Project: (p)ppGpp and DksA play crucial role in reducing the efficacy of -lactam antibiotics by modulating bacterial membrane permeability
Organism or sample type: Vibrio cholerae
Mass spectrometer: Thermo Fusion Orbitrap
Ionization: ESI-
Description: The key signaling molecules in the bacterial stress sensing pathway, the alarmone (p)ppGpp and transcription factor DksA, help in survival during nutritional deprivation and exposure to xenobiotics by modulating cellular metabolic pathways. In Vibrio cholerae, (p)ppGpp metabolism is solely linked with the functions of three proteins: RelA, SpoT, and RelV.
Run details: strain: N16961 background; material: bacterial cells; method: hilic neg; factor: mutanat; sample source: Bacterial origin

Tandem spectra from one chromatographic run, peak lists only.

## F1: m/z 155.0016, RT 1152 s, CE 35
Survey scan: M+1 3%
top at m/z 59.0135.

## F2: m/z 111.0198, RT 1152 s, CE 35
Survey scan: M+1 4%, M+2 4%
top at m/z 111.0194.
high at m/z 59.3073, 61.2904, 75.9115, 81.1796.

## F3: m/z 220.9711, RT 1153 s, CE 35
top at m/z 59.0134, 125.1540, 166.9833.
high at m/z 213.8737.

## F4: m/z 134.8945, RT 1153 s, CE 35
top at m/z 59.0135, 134.8942.
high at m/z 110.9368, 111.0393, 125.0792.

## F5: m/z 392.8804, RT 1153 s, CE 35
top at m/z 59.0135.
high at m/z 141.0163, 149.9987, 156.9903, 182.2271, 214.9706, 251.0822.

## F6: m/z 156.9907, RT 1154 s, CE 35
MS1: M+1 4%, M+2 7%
top at m/z 59.0135.

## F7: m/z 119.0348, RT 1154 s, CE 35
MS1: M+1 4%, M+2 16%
top at m/z 59.0135.

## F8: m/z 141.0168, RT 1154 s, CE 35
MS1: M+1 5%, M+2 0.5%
top at m/z 59.0135.

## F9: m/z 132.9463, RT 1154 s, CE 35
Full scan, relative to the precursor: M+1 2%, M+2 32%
top at m/z 59.0136.
high at m/z 54.7119, 59.4227, 60.8656, 64.9864, 66.5191, 74.6370, 103.7574, 103.8565, 111.4601, 122.2678.

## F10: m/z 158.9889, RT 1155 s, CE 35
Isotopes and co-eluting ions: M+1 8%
top at m/z 59.0135.
mid at m/z 61.0176.
low at m/z 60.9927.

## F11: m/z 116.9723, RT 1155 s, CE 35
top at m/z 59.0134.
high at m/z 63.9956, 73.0288, 80.0974, 99.9252.

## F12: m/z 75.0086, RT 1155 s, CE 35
top at m/z 75.0082.
high at m/z 52.6732, 53.3478, 60.9896, 67.8680.

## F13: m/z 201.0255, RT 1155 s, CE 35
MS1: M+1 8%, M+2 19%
top at m/z 59.0135.
high at m/z 99.0154.
mid at m/z 58.0552, 103.0640.

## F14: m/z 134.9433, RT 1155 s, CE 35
top at m/z 59.0134.
high at m/z 97.9513, 129.1275.

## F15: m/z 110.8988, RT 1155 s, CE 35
top at m/z 50.0710, 54.1799, 57.1347, 59.5768, 62.6939, 69.6641, 72.0950, 80.1494, 84.8433, 88.8420, 109.1734.

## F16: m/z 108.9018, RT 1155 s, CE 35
top at m/z 64.5783, 65.6764, 67.1715, 73.5877, 85.1735, 91.2771, 104.9956.

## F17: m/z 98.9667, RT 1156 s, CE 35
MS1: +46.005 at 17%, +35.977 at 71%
top at m/z 60.9929.
high at m/z 52.9158, 58.0253, 91.0313.

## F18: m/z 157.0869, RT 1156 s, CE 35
top at m/z 59.0135.

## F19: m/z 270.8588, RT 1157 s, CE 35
top at m/z 72.9661, 86.0419, 89.9211, 175.9953, 216.0132.

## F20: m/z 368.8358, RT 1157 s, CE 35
top at m/z 59.0135, 89.1025, 124.0213, 130.0274, 141.8944, 280.9749.

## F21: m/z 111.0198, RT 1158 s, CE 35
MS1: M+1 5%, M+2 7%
top at m/z 111.0197.
high at m/z 52.7185, 56.3770, 61.8331, 81.0014, 88.5494, 89.9595.

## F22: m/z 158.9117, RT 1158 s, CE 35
top at m/z 59.0135.
mid at m/z 60.0167, 61.0176.
low at m/z 158.9111.

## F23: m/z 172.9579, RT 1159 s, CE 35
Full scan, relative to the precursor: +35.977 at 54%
top at m/z 154.9468.
high at m/z 51.2514, 55.6844, 58.0050, 76.3426, 77.5453, 84.3388, 85.6696, 108.4020, 116.2687, 155.1194.

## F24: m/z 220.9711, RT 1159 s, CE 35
top at m/z 59.0134, 166.9832.
high at m/z 55.0220, 55.8939, 57.0613, 77.0505, 98.9321, 156.1116, 205.1228, 215.7987.

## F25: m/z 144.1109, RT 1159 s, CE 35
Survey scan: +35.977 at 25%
top at m/z 61.9879, 74.9666, 83.9815, 111.0652, 129.8726, 139.9422.

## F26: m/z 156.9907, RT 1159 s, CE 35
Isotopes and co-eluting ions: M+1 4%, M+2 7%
top at m/z 59.0135.

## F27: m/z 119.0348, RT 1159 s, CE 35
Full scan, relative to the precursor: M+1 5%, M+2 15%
top at m/z 59.0136.

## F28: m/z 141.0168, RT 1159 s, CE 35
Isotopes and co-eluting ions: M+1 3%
top at m/z 59.0135.

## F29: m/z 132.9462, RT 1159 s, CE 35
top at m/z 59.0135.
high at m/z 60.2756, 65.9015, 70.4248, 108.1872.
mid at m/z 62.5487.

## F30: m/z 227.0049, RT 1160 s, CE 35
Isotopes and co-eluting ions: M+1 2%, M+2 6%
top at m/z 59.0135.
high at m/z 166.9836.
mid at m/z 148.9726.

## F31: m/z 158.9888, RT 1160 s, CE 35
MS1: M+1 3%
top at m/z 59.0135.
mid at m/z 61.0176.
low at m/z 60.0167.

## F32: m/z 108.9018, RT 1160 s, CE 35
top at m/z 64.4990, 69.5445, 75.3329, 81.4217, 84.3289, 88.3176, 89.4358, 93.2321, 93.5973, 102.2313.

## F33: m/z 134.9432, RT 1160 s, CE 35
top at m/z 50.0161, 50.0512, 57.9129, 59.0135, 85.8840, 105.0297.

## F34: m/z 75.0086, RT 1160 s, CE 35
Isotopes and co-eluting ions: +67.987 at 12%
top at m/z 75.0082.
high at m/z 50.0901, 55.6709, 59.8772, 60.6167, 66.1839, 67.6973, 73.1425.

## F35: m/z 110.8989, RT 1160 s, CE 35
top at m/z 60.9296, 93.1211, 107.0597.

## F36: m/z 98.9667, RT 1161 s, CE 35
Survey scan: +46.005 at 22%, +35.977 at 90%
top at m/z 60.9926.
high at m/z 57.5719, 58.6689, 59.0135, 74.9880, 82.5979.

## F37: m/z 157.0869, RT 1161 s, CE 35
top at m/z 59.0135.

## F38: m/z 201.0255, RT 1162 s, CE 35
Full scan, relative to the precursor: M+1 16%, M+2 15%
top at m/z 59.0136.
high at m/z 70.9659, 78.8791, 87.9108, 90.1197, 153.0309.

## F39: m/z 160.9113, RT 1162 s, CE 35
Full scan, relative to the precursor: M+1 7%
top at m/z 59.0134, 60.6223, 61.9879, 63.5098, 68.5125, 95.5721, 160.9106.
high at m/z 63.1920, 69.2919.

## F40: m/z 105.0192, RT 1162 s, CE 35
top at m/z 59.0135.

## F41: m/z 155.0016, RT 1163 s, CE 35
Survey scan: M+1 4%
top at m/z 59.0135.
low at m/z 76.9697.

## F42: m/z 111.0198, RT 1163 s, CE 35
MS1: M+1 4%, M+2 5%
top at m/z 111.0195.
high at m/z 78.3369, 82.9215, 86.8190, 88.6792, 100.5616.

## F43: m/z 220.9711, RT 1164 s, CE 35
top at m/z 59.0134.
high at m/z 70.9087, 85.0749, 97.1301, 109.0098, 161.0724, 166.9833, 177.2065.

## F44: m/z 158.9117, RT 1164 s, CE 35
top at m/z 59.0135.
mid at m/z 60.0168.
low at m/z 61.0177, 158.9112.

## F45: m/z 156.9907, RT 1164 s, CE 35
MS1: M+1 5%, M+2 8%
top at m/z 59.0135.

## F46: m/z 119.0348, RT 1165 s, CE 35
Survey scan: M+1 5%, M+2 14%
top at m/z 59.0135.

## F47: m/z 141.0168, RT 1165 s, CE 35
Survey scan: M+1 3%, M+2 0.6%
top at m/z 59.0135.

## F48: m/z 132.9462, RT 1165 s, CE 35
top at m/z 59.0136.
high at m/z 64.3961, 67.2716.

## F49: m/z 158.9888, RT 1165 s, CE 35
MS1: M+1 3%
top at m/z 59.0135.
mid at m/z 61.0176.
low at m/z 60.0168, 118.0466.

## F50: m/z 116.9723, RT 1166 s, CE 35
top at m/z 59.0134, 99.9254.
high at m/z 73.0290, 85.9161.

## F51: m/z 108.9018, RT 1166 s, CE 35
top at m/z 51.3361, 60.2217, 67.0299, 76.7807, 85.8276, 91.1418, 91.6346, 92.3989.
